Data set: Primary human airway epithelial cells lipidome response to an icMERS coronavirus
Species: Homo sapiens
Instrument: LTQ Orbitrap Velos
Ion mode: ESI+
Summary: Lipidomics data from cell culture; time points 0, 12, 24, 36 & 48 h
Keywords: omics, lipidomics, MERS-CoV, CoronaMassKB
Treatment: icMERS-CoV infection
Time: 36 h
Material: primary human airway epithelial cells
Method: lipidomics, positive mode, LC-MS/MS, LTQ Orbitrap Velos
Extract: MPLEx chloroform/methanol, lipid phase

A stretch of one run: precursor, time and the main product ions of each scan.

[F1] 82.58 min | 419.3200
117.0698, 15
149.0235, 20
359.8347, 4
360.8389, 100
378.8493, 4

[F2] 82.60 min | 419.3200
71.0634, 6
85.1056, 17
117.0854, 5
127.0867, 45
141.0778, 4
148.9885, 19
221.1896, 6
261.1386, 5
275.0981, 100
293.2191, 35
297.2054, 16
315.2208, 4
331.3118, 6
334.0315, 4
359.1623, 22
360.2443, 5
361.0430, 11
375.2730, 6
377.1500, 4
383.1317, 4
401.2688, 36
402.2191, 11

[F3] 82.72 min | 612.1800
149.0448, 17
221.0845, 22
223.0807, 9
239.0946, 15
240.0955, 5
241.0919, 7
281.0514, 7
283.0489, 7
285.0095, 12
286.0097, 8
287.0068, 11
299.0615, 16
300.0619, 8
301.0592, 12
355.0700, 64
356.0705, 36
357.0677, 100
357.1489, 5
402.9813, 8
417.0350, 14
420.9920, 8
491.0543, 5

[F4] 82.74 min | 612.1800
221.0967, 3
223.1247, 3
267.0581, 2
281.0775, 3
283.1305, 5
355.1288, 54
356.0905, 33
357.0934, 100
357.9549, 3
371.1958, 2
373.2103, 4
527.3552, 5
551.4921, 2
552.4772, 2
567.9910, 2
579.3339, 9
593.7938, 5
594.5436, 12
595.4080, 12

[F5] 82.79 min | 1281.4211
456.4998, 32
515.3456, 55
677.7064, 65
685.5231, 33
920.8005, 34
931.7552, 31
932.7994, 32
992.1893, 100
1037.4497, 58
1097.8989, 38
1150.0701, 33
1168.1321, 42
1179.1379, 50
1197.2750, 41
1206.9883, 64
1219.2080, 90
1221.1960, 48
1235.5157, 41
1237.0668, 47
1245.6240, 44
1263.1466, 39
1263.9280, 83

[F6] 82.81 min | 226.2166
100.1000, 18
122.1303, 2
141.1040, 15
150.1348, 19
155.0983, 3
166.0944, 63
167.1733, 100
168.1827, 4
184.1625, 8
184.9065, 2
198.2341, 5
208.1873, 31
209.2245, 19

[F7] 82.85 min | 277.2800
146.1241, 100
146.8356, 5
203.2605, 5
217.2573, 4
219.1319, 3
221.1860, 4
233.2000, 2
235.2609, 7
259.2992, 12
260.2894, 6

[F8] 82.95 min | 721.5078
184.0528, 27
412.3167, 11
469.2718, 16
531.4635, 14
551.4816, 11
577.9221, 11
580.7579, 16
595.4763, 58
597.6268, 43
606.6613, 19
633.4404, 14
636.3597, 13
660.6270, 11
661.6228, 49
662.9246, 27
663.8341, 13
679.9709, 11
685.9717, 15
702.7549, 36
703.6147, 100
704.5807, 57
705.5145, 19

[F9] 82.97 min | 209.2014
123.1283, 5
139.1513, 2
148.9787, 54
151.1042, 5
152.2006, 2
163.1576, 4
167.0361, 32
168.8242, 2
173.2169, 3
191.0909, 100
192.1668, 8

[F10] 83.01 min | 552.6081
296.3073, 48
297.2939, 10
496.3586, 19
534.6785, 100
535.6727, 54

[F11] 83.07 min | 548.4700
306.1512, 10
362.3031, 8
378.9699, 7
404.1832, 8
415.8445, 6
417.3222, 7
447.2825, 8
461.1986, 11
463.2546, 10
474.4832, 19
475.5335, 50
488.2167, 36
489.1901, 31
490.2045, 14
491.2919, 12
504.3897, 10
512.3708, 8
513.2476, 9
530.5323, 99
531.4987, 100
532.3997, 7
539.3973, 12

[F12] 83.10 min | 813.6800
184.0156, 100
184.8765, 2
207.8944, 11
606.6144, 9
628.7260, 5
630.6408, 3
638.4119, 2
644.1781, 3
715.6757, 9
725.7084, 3
726.6633, 10
728.6615, 12
753.7415, 8
754.7189, 10
755.8768, 3
765.6774, 3
768.2499, 5
777.7047, 2
795.7571, 62
796.8253, 8

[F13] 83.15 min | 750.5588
164.0597, 4
361.3772, 4
387.3454, 6
390.3713, 21
412.4673, 10
566.9653, 5
587.7809, 4
602.5636, 4
609.7800, 8
626.7507, 29
627.7305, 10
652.7921, 19
662.5312, 5
663.6628, 8
665.7030, 4
689.6210, 4
690.5975, 11
691.7258, 6
707.6254, 100
715.7020, 5
732.7037, 40
733.6473, 12

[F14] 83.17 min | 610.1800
149.0450, 10
167.0555, 3
221.0844, 18
239.0951, 12
281.0513, 9
285.0099, 13
296.3318, 3
297.3346, 3
299.0620, 16
344.9777, 2
353.3987, 3
355.0703, 100
373.0793, 2
400.9849, 6
415.0367, 10
418.9960, 6
489.0562, 4
591.6635, 5

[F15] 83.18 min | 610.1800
221.0572, 4
281.0613, 5
355.1230, 100
356.0258, 3
371.1292, 6
550.3799, 2
577.2018, 5
591.7866, 16
592.7318, 8
593.4579, 5

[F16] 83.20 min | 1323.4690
708.5566, 23
738.8439, 24
838.9689, 16
989.1394, 36
1061.0355, 25
1090.6758, 53
1095.9703, 17
1154.5568, 50
1173.9165, 45
1194.1794, 21
1228.2982, 29
1238.6748, 25
1246.9027, 16
1249.2200, 18
1250.0311, 27
1261.9310, 73
1263.6815, 65
1264.7902, 49
1279.0081, 20
1289.5035, 25
1305.4984, 96
1306.5448, 100

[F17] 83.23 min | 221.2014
102.0929, 5
104.1251, 13
118.0992, 13
121.1074, 3
123.0795, 12
129.0859, 4
133.0211, 5
138.0981, 12
139.1748, 5
147.1147, 4
159.2051, 7
161.1183, 43
163.1042, 5
165.1296, 16
175.2180, 18
177.2272, 24
179.1675, 21
180.0655, 8
193.2093, 28
194.0338, 4
203.1461, 100
204.0717, 17

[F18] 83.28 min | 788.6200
184.0405, 100
185.0959, 5
504.4965, 2
506.3283, 4
552.8099, 3
603.6193, 37
647.9254, 3
727.9110, 4
729.0270, 3
730.5728, 2
745.6864, 2
769.9348, 6
770.9086, 13
771.7941, 7

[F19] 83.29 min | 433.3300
98.9843, 100
149.0235, 6
208.9531, 18
210.9502, 27
212.9471, 3
320.9193, 4
322.9166, 2

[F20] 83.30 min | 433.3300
99.0947, 11
127.0786, 26
141.0290, 24
149.0888, 10
209.0364, 5
210.9701, 15
275.1066, 46
289.1281, 48
293.2612, 16
307.2414, 14
318.9320, 19
320.9141, 100
321.7635, 9
322.9047, 64
345.1678, 8
373.2125, 23
374.4186, 7
375.3565, 7
391.2022, 4
392.1236, 4
415.2865, 49
416.2820, 24

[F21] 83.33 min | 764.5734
184.1443, 12
509.4951, 11
574.2866, 15
579.4755, 12
623.6156, 55
640.7401, 34
650.7012, 13
664.6222, 12
666.7290, 22
679.3569, 33
688.1691, 16
700.8555, 12
704.1357, 26
704.7910, 47
705.5724, 16
706.6522, 22
720.3398, 16
721.6746, 100
746.0486, 28
746.7178, 87
747.6934, 41
748.7915, 11

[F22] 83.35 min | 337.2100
123.1277, 6
166.9898, 5
192.9610, 7
197.2526, 5
207.2607, 6
209.1682, 7
217.2476, 6
235.2712, 5
249.2480, 5
251.2052, 4
253.1538, 8
277.2640, 26
278.1778, 14
279.2669, 7
291.2957, 12
292.2710, 7
293.3025, 17
294.2012, 9
295.1699, 13
301.3002, 13
319.3018, 100
320.2846, 26

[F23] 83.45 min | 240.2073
100.1124, 36
141.1208, 6
164.1732, 4
180.1804, 6
181.1935, 100
181.9680, 4
196.1894, 2
198.1823, 4
222.1762, 12
223.2301, 5

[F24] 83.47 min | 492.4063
325.0863, 6
359.9906, 7
361.3091, 8
401.3413, 6
404.1067, 5
405.2979, 6
407.3406, 9
408.2096, 6
419.3085, 6
421.0239, 5
431.5282, 10
432.2036, 22
433.0463, 14
434.3233, 11
445.9814, 10
447.4688, 100
448.6926, 9
451.4638, 7
456.5004, 7
474.3524, 65
475.3638, 33
484.5398, 9

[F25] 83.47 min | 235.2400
105.0337, 5
118.1228, 100
132.9629, 3
156.9995, 5
179.1069, 6
193.0206, 14
207.0802, 6
217.1951, 4

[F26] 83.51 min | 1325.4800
520.6285, 66
536.6859, 35
664.4541, 32
695.8256, 46
705.9131, 33
878.9620, 50
983.4183, 49
1017.3302, 47
1027.1400, 43
1164.0865, 48
1174.0653, 44
1175.8315, 33
1183.7665, 47
1237.6222, 26
1238.4104, 60
1240.6614, 30
1266.2587, 28
1289.7162, 60
1290.3345, 37
1307.0692, 69
1307.8771, 100
1308.6658, 55

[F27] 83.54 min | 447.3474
85.1106, 15
99.0902, 14
141.0759, 65
149.0762, 6
289.1169, 100
307.1765, 31
429.4441, 2
430.2050, 3
431.2104, 3

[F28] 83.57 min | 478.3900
263.8998, 3
304.9042, 13
322.9150, 30
359.8460, 3
360.8389, 33
394.8421, 3
418.8555, 13
419.8528, 100
437.8637, 3
469.3276, 2

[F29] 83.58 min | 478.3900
347.2521, 7
360.8557, 14
364.1003, 5
371.2318, 8
390.4109, 6
391.2939, 5
393.3704, 13
394.2443, 6
418.2488, 39
419.1460, 20
420.1214, 20
421.1583, 9
432.4237, 12
433.4615, 19
434.4229, 10
435.3333, 9
436.4659, 6
437.1688, 8
442.3904, 11
443.4539, 15
460.2961, 100
461.4050, 74

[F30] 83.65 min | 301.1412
126.0645, 4
130.1418, 4
153.1874, 4
169.1649, 5
171.1352, 8
182.2000, 5
183.1745, 5
209.2300, 6
225.2819, 5
239.2806, 6
241.2045, 21
243.2163, 21
245.1786, 24
255.2447, 12
257.2195, 23
258.2254, 5
259.1107, 20
259.9565, 8
270.3333, 4
282.3408, 15
283.2075, 100
284.2721, 7

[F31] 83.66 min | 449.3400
141.1780, 54
142.1252, 25
142.9477, 25
290.2893, 54
291.2490, 90
308.3066, 13
309.2558, 23
346.2301, 9
347.1907, 10
349.3614, 10
373.3087, 13
387.8539, 10
389.3050, 42
390.2567, 10
391.2218, 25
406.2553, 12
407.3146, 24
413.2585, 14
414.4979, 16
431.4337, 100
432.3678, 21
433.3066, 36

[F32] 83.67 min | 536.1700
149.0451, 40
167.0557, 12
221.0845, 9
223.0637, 10
239.0955, 6
281.0515, 53
299.0623, 100
302.9092, 4
320.9199, 12
322.9155, 6
341.0185, 7
344.9769, 14
358.8443, 8
359.0288, 14
392.8524, 3
415.0371, 54
417.8577, 29
433.8517, 3
434.8606, 5
451.8631, 8
476.8710, 58
503.1081, 8

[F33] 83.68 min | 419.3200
117.0700, 15
149.0236, 20
335.8299, 2
359.8353, 3
360.8393, 100
378.8491, 3

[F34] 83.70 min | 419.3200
85.1096, 12
117.0663, 4
127.1637, 39
148.9897, 17
193.1775, 5
221.0893, 12
261.1449, 4
275.1492, 100
276.0919, 3
289.1978, 6
293.2562, 29
297.2383, 22
334.1876, 3
359.1691, 17
360.9776, 7
363.3273, 3
373.2270, 3
375.3098, 6
377.3791, 4
383.2977, 4
401.3474, 37
402.3133, 13

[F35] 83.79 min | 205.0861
114.0031, 79
135.1182, 100
187.1117, 98

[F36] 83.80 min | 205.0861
57.0638, 2
130.1655, 5
135.0641, 9
143.1018, 8
147.1315, 4
147.9290, 2
149.1024, 100
159.1154, 3
162.9959, 26
176.9956, 5
178.0923, 3
187.0807, 32
188.1838, 24

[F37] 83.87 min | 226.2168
86.1188, 22
122.1297, 3
124.1041, 2
125.0760, 2
127.0519, 2
140.1456, 2
141.1779, 12
150.1813, 16
152.1534, 3
166.1050, 68
167.1975, 100
168.1433, 7
169.2188, 3
180.2237, 2
184.1849, 13
190.1918, 2
208.1346, 32
209.1737, 16

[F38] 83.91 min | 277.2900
132.1296, 28
146.1413, 100
146.8239, 9
203.2486, 5
217.2152, 5
221.2195, 4
235.2440, 5
259.1985, 18
260.1909, 2

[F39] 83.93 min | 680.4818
550.4277, 5
561.7125, 7
579.5381, 6
587.4446, 5
592.5849, 5
593.6230, 7
594.4096, 5
595.4203, 33
602.6023, 9
608.6813, 6
620.3225, 19
621.2538, 10
622.4865, 9
623.4324, 11
624.6257, 26
636.6166, 13
638.5143, 5
642.4858, 5
644.6171, 12
661.7545, 20
662.6921, 100
663.6040, 54

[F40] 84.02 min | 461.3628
99.0894, 29
113.1287, 7
141.0392, 64
149.0563, 6
255.2083, 8
288.2480, 12
289.2475, 100
303.2021, 86
307.2823, 45
321.2961, 33
373.2361, 7
375.9564, 6
387.2589, 9
401.3108, 27
402.2115, 9
403.4243, 7
417.2493, 7
419.2482, 7
420.2216, 6
443.3836, 59
444.3479, 15
453.2058, 10

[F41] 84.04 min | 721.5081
184.0631, 48
578.4290, 14
595.4448, 69
596.4935, 12
597.5898, 44
598.6560, 11
606.6667, 22
620.2401, 14
621.4478, 17
623.7396, 19
636.5746, 19
649.2343, 12
660.8927, 30
661.7075, 58
663.0664, 13
675.8612, 14
685.6252, 14
702.9880, 30
703.8895, 100
704.8601, 33
705.6771, 13
712.2876, 12

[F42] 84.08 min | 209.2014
113.1394, 3
139.1773, 3
149.0324, 53
150.0621, 2
151.1474, 4
165.1967, 2
166.9597, 32
173.1917, 6
181.0062, 3
182.1756, 10
191.0983, 100
192.1548, 3

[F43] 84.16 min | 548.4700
305.2574, 20
306.1812, 12
409.3772, 11
416.1192, 12
418.1918, 18
437.2107, 12
448.4872, 14
460.8022, 12
463.2761, 29
474.2498, 16
475.5043, 62
488.1671, 43
489.3254, 41
490.3966, 21
504.3469, 15
506.2823, 17
518.6920, 12
530.4399, 100
531.3978, 88
532.1984, 20
538.9766, 12
540.2998, 13

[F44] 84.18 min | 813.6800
184.0424, 100
184.8614, 6
207.9878, 4
390.4531, 3
606.6594, 14
628.6707, 5
669.8350, 3
715.7544, 8
725.6857, 5
726.6202, 10
727.5227, 3
728.6141, 18
740.0410, 4
751.9753, 5
753.7491, 6
754.7856, 9
755.8434, 4
779.0712, 3
795.7656, 47
796.6862, 8

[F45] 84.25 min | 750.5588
361.3335, 4
386.9844, 5
390.3438, 23
412.2582, 5
609.7067, 12
626.6909, 25
632.8030, 5
648.6741, 6
649.9005, 5
652.6630, 17
664.9858, 10
665.8942, 4
689.0031, 5
690.4226, 12
692.4976, 8
704.8706, 5
706.8324, 7
707.6758, 100
715.7637, 6
731.8705, 8
732.5282, 27
733.5660, 16

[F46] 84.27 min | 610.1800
149.0449, 11
167.0556, 4
221.0843, 17
239.0951, 13
281.0511, 9
285.0097, 12
296.3302, 2
299.0619, 16
353.3980, 2
355.0700, 100
400.9851, 7
415.0371, 9
418.9954, 5
489.0556, 4
591.6623, 5

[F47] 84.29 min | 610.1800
221.0777, 3
281.0680, 4
355.0819, 100
355.9297, 3
371.1367, 6
577.2435, 4
591.7849, 14
592.7141, 7
593.3760, 4

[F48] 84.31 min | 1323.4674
421.2600, 53
521.4286, 30
660.9337, 57
740.9550, 32
826.0273, 49
851.4863, 37
946.7295, 53
992.0299, 48
1070.0732, 45
1084.5028, 32
1111.6530, 34
1152.7388, 38
1153.5093, 35
1217.5294, 52
1224.5997, 53
1226.0190, 65
1237.1558, 29
1238.2712, 51
1245.8116, 54
1264.1368, 79
1305.8378, 100
1306.9879, 49

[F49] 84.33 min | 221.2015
87.0983, 3
110.1509, 3
118.1085, 20
125.1275, 5
133.1689, 7
137.1767, 6
146.1703, 4
147.1927, 6
157.2001, 4
161.0804, 13
162.0110, 3
163.1797, 11
165.1833, 9
175.2063, 6
178.2242, 3
179.1907, 18
181.1638, 2
193.2022, 5
194.1110, 2
194.8880, 2
203.1846, 100
204.2042, 7

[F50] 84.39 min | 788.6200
184.0539, 100
184.9299, 7
506.4150, 3
507.4436, 2
524.5044, 2
552.8584, 5
603.7002, 42
647.7118, 4
704.3425, 2
725.3727, 2
728.5574, 9
729.4438, 5
744.5618, 2
745.6863, 3
746.9174, 2
770.2275, 6
770.9308, 15
771.7723, 7

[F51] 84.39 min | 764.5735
102.1279, 100
164.0070, 9
179.8349, 6
184.0732, 68
185.0768, 19
186.0781, 12
196.8564, 6
206.9469, 6
342.1326, 7
353.8475, 6
589.5728, 9
618.6047, 7
665.6954, 7
722.2576, 7

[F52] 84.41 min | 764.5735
184.1338, 23
186.1769, 12
579.5215, 27
605.7665, 22
623.7207, 27
641.2083, 17
655.8076, 13
666.1301, 12
666.7461, 13
679.6002, 32
680.3124, 19
704.5950, 43
706.2970, 46
707.3944, 13
718.3513, 16
721.5332, 76
722.7330, 18
729.4885, 24
737.7643, 14
738.7346, 13
746.6924, 100
747.6403, 48

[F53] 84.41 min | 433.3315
98.9844, 100
149.0235, 4
208.9531, 13
210.9503, 19

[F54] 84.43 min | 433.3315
85.1107, 17
99.0410, 13
127.1007, 38
141.1190, 28
149.0302, 10
154.0815, 10
208.9876, 9
275.0855, 57
289.1835, 53
293.1958, 22
307.2241, 18
319.0067, 14
320.9426, 100
322.9402, 63
335.3909, 9
345.2372, 8
359.3140, 16
373.1866, 33
374.2414, 10
375.2586, 8
415.3444, 62
416.3317, 43

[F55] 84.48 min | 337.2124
165.1191, 7
183.2358, 6
234.2099, 4
237.2751, 4
238.2970, 6
247.3055, 5
249.0742, 10
251.0512, 8
252.1647, 10
253.2643, 5
256.1701, 4
263.3271, 6
265.1991, 11
277.2296, 27
278.2647, 7
279.1681, 11
293.2292, 9
295.2386, 10
301.2602, 14
302.1335, 4
319.2279, 100
320.1796, 20

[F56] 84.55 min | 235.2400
105.0336, 4
118.1228, 100
132.9633, 2
156.9992, 3
179.1060, 2
193.0205, 17
207.0803, 3
217.1948, 4

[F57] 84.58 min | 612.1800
149.0452, 62
151.0414, 16
167.0558, 15
221.0845, 50
222.0845, 13
223.0812, 20
239.0949, 37
241.0924, 14
281.0516, 21
283.0493, 16
285.0100, 87
286.0100, 34
287.0069, 69
299.0620, 42
300.0631, 15
301.0597, 32
346.9752, 17
355.0700, 55
356.0702, 35
357.0678, 100
402.9836, 26
420.9929, 19

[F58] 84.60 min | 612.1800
221.1358, 5
281.0818, 4
283.1945, 6
355.1045, 56
356.1103, 35
357.0705, 100
357.7061, 7
371.1716, 4
372.2092, 2
373.2001, 6
417.1429, 2
527.1699, 5
552.2513, 8
553.6951, 2
568.3965, 2
579.3051, 10
593.6024, 4
594.5635, 15
595.5435, 19

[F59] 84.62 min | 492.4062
329.3657, 4
351.9046, 4
403.3306, 5
404.2356, 4
405.1422, 5
407.2994, 5
417.3207, 6
428.7193, 4
432.1184, 44
433.3076, 23
434.2713, 15
435.4522, 8
446.3816, 6
447.5136, 100
448.5187, 12
449.4826, 4
450.3974, 4
451.2987, 4
457.5029, 8
474.3430, 65
475.3746, 33
483.8618, 10

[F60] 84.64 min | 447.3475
85.0826, 20
99.0909, 14
141.0462, 57
149.0172, 4
167.0972, 2
287.9199, 5
289.0762, 100
307.1858, 41
429.4766, 5
431.1662, 7
